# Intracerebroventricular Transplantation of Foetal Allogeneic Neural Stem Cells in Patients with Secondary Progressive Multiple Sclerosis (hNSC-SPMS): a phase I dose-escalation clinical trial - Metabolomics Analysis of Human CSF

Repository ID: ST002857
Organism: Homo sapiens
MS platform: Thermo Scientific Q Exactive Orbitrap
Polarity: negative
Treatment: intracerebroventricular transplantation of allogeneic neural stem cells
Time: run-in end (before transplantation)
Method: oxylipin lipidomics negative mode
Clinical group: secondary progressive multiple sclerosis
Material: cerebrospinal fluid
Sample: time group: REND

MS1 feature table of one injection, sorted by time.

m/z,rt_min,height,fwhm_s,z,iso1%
224.0321,3.85,1.1e5,1,-,-
137.0264,3.85,9.1e4,3,-,-
275.0365,3.85,8.0e4,3,-,-
384.9499,3.85,7.9e4,3,-,-
387.9883,3.85,6.8e4,2,-,-
435.0821,3.85,5.7e4,2,1,35
323.1842,3.85,5.2e4,3,-,-
475.1975,3.85,4.5e4,2,-,-
382.9492,3.85,4.5e4,2,-,-
495.2640,3.85,4.2e4,2,-,-
226.9868,3.85,3.9e4,3,-,-
289.0589,3.85,3.9e4,2,-,-
353.0406,3.85,3.4e4,3,-,-
378.9511,3.85,3.3e4,3,-,-
380.9493,3.85,3.0e4,2,-,-
311.2228,3.85,2.6e4,25,-,-
625.0500,3.85,2.3e4,2,-,-
386.9522,3.85,2.2e4,2,-,-
243.0179,3.86,4.0e4,3,-,-
152.9671,3.86,2.3e4,2,-,-
226.0107,3.86,2.0e4,3,-,-
317.0543,3.87,2.1e5,2,1,15
351.0345,3.87,1.1e5,3,-,-
353.0308,3.87,3.7e4,3,-,-
253.1810,3.87,2.6e4,5,-,-
405.0896,3.87,2.6e4,3,-,-
327.2177,3.87,2.5e4,29,-,-
267.1240,3.87,5.7e4,2,-,-
239.4444,3.87,3.7e4,6,-,-
285.5668,3.87,2.9e4,2,-,-
273.1709,3.88,5.0e4,3,-,-
449.0617,3.88,4.5e4,6,-,-
501.0517,3.88,4.0e4,5,-,-
503.0487,3.88,2.7e4,5,-,-
387.2865,3.88,1.8e5,2,1,24
197.1540,3.88,3.7e4,4,-,-
573.3646,3.88,2.4e4,4,-,-
127.0386,3.88,2.3e4,3,-,-
375.0245,3.89,3.1e5,3,1,27
241.1444,3.89,9.6e4,5,1,18
386.2913,3.89,4.4e4,2,-,-
393.1051,3.89,2.8e4,7,-,-
431.1840,3.90,2.8e5,2,1,23
411.0012,3.90,3.4e4,3,-,-
211.0606,3.90,8.2e4,2,-,-
285.1343,3.90,7.7e4,3,-,-
311.0631,3.90,5.4e4,2,-,-
421.1567,3.90,3.4e4,1,-,-
303.0024,3.91,1.9e5,2,-,-
427.0325,3.91,1.9e5,2,1,26
222.6795,3.91,6.7e4,3,-,-
343.0528,3.91,3.7e4,4,-,-
418.3177,3.91,3.6e4,2,-,-
347.0112,3.91,3.2e4,2,-,-
302.0049,3.92,2.8e5,2,1,7
437.0615,3.92,1.1e5,2,1,34
368.9933,3.92,1.1e5,2,1,26
228.9658,3.92,8.5e4,2,-,-
481.0875,3.92,4.9e4,2,-,-
249.1492,3.92,3.7e4,2,-,-
371.8084,3.92,3.5e4,1,-,-
444.9959,3.92,3.0e4,1,-,-
445.9943,3.92,2.6e4,1,-,-
271.0132,3.92,2.4e4,4,-,-
150.0081,3.92,1.6e5,5,-,-
235.0073,3.92,4.9e4,3,-,-
225.1493,3.92,2.9e4,12,-,-
150.9878,3.93,1.8e5,3,-,-
375.0597,3.93,1.3e5,3,1,18
224.0321,3.93,1.2e5,4,-,-
429.0474,3.93,6.2e4,3,-,-
211.0459,3.93,5.0e4,4,-,-
417.0717,3.93,3.5e4,3,-,-
447.0643,3.93,1.9e5,6,1,35
435.0821,3.93,1.2e5,2,1,31
479.1084,3.93,1.1e5,2,-,-
283.1552,3.93,7.4e4,2,-,-
282.9949,3.94,1.3e5,3,-,-
436.9701,3.94,8.6e4,2,1,30
335.0033,3.94,8.1e4,2,-,-
229.1441,3.94,6.5e4,4,-,-
249.9781,3.94,4.7e4,9,-,-
337.0003,3.94,3.7e4,2,-,-
573.0266,3.94,2.8e4,1,-,-
481.1059,3.94,2.3e4,1,-,-
485.0198,3.94,2.2e4,2,-,-
283.9944,3.94,2.1e4,4,-,-
527.0206,3.95,2.5e5,2,1,42
271.1916,3.95,1.1e5,2,-,-
266.1035,3.95,9.6e4,2,-,-
562.9973,3.95,4.2e4,1,-,-
595.0083,3.95,2.2e4,1,-,-
564.9951,3.95,2.1e4,2,-,-
391.2703,3.95,4.7e4,8,-,-
358.9933,3.95,4.0e4,5,-,-
507.2236,3.96,6.2e4,2,1,35
320.1901,3.97,1.5e5,3,1,18
421.0301,3.97,7.8e4,3,1,33
223.3756,3.97,6.5e4,3,-,-
127.0377,3.97,2.3e4,4,-,-
280.9888,3.97,2.1e4,3,-,-
269.2124,3.98,1.7e5,6,1,17
291.0160,3.98,1.7e5,2,-,-
233.0280,3.98,1.1e5,2,-,-
411.0011,3.98,3.5e4,2,-,-
389.2548,3.98,2.6e4,5,-,-
307.1904,3.98,5.3e4,3,1,18
377.0211,3.98,3.4e4,4,-,-
317.1064,3.98,3.1e4,4,-,-
285.2073,3.99,2.7e5,3,1,20
284.9743,4.00,4.6e4,4,-,-
447.3117,4.01,8.0e4,2,-,-
687.3179,4.02,1.2e5,4,1,46
345.0682,4.02,1.1e5,2,-,-
302.0223,4.02,4.0e4,2,-,-
335.1171,4.02,3.5e4,5,-,-
160.9726,4.02,2.6e4,49,-,-
367.0141,4.02,5.7e4,3,-,-
257.2123,4.02,4.1e4,13,-,-
127.0368,4.02,3.3e4,26,-,-
225.1110,4.02,3.1e4,3,-,-
482.9906,4.02,2.7e4,3,-,-
316.0577,4.03,2.9e5,2,-,-
317.0544,4.03,1.9e5,3,1,22
239.0230,4.03,1.3e5,2,-,-
282.9946,4.03,7.7e4,3,-,-
281.0162,4.03,6.1e4,2,-,-
403.1103,4.03,4.9e4,3,-,-
151.0785,4.03,4.8e4,2,-,-
153.0577,4.03,4.4e4,2,-,-
458.9684,4.03,4.2e4,3,-,-
341.0740,4.03,4.1e4,2,-,-
493.0692,4.03,4.0e4,3,-,-
455.9689,4.03,3.9e4,3,-,-
206.9955,4.03,3.3e4,3,-,-
111.0551,4.03,3.2e4,2,-,-
325.2383,4.03,2.6e4,4,-,-
647.1290,4.03,2.1e4,9,-,-
224.0314,4.03,2.9e5,2,-,-
296.5093,4.03,2.1e5,2,-,-
558.0170,4.03,2.0e5,3,1,39
240.0635,4.03,1.8e5,3,-,-
381.0536,4.03,1.8e5,3,1,33
133.0678,4.03,1.6e5,2,-,-
138.0259,4.03,1.2e5,3,-,-
416.0019,4.03,1.2e5,3,1,37
159.0084,4.03,1.2e5,3,-,-
313.4944,4.03,1.1e5,2,-,-
343.0527,4.03,6.5e4,2,-,-
456.9679,4.03,6.2e4,2,-,-
333.1385,4.03,5.4e4,4,-,-
353.0491,4.03,4.3e4,3,-,-
433.0123,4.03,4.2e4,3,-,-
457.9690,4.03,3.2e4,2,-,-
455.9855,4.03,3.0e4,2,-,-
412.0069,4.03,2.8e4,3,-,-
423.1925,4.03,2.6e4,5,-,-
179.0738,4.03,2.1e4,3,-,-
312.5059,4.04,3.1e5,1,-,-
296.5179,4.04,1.9e5,2,-,-
680.0760,4.04,1.3e5,2,1,65
435.2959,4.04,8.9e4,2,-,-
413.0031,4.04,8.5e4,3,1,28
223.3763,4.04,7.2e4,2,-,-
458.0009,4.04,6.8e4,4,1,40
277.1443,4.04,6.0e4,3,-,-
201.1490,4.04,4.8e4,4,-,-
222.6830,4.04,4.2e4,4,-,-
287.2224,4.04,3.4e4,3,-,-
295.1373,4.04,2.8e4,4,-,-
195.1132,4.04,2.6e4,4,-,-
429.0475,4.04,2.3e4,3,-,-
104.9525,4.04,2.0e4,22,-,-
451.0226,4.04,1.3e5,2,1,40
403.0483,4.04,4.0e4,2,-,-
525.0413,4.04,3.2e4,3,-,-
168.0657,4.04,2.3e4,6,-,-
110.0234,4.04,2.0e4,16,-,-
437.2907,4.05,4.6e4,2,-,-
560.0156,4.05,3.7e4,3,-,-
391.2852,4.06,3.6e4,1,-,-
225.1493,4.06,2.0e4,7,-,-
449.0434,4.06,2.0e5,2,-,-
485.0194,4.06,3.4e4,3,-,-
215.0534,4.06,2.2e4,20,-,-
495.0489,4.07,2.7e5,2,1,36
393.1048,4.07,3.7e4,3,-,-
283.1377,4.07,2.5e4,3,-,-
487.0173,4.07,2.1e4,5,-,-
541.0368,4.07,2.7e4,2,-,-
158.8921,4.07,2.7e4,18,-,-
385.0816,4.08,3.5e4,2,-,-
154.0499,4.08,2.1e4,19,-,-
223.3747,4.09,4.1e4,4,-,-
571.1119,4.09,3.1e4,17,-,-
239.4448,4.09,2.3e4,3,-,-
277.1810,4.10,6.8e4,2,-,-
315.1810,4.10,5.6e4,2,-,-
371.2442,4.10,4.9e4,3,-,-
312.5061,4.10,2.6e4,3,-,-
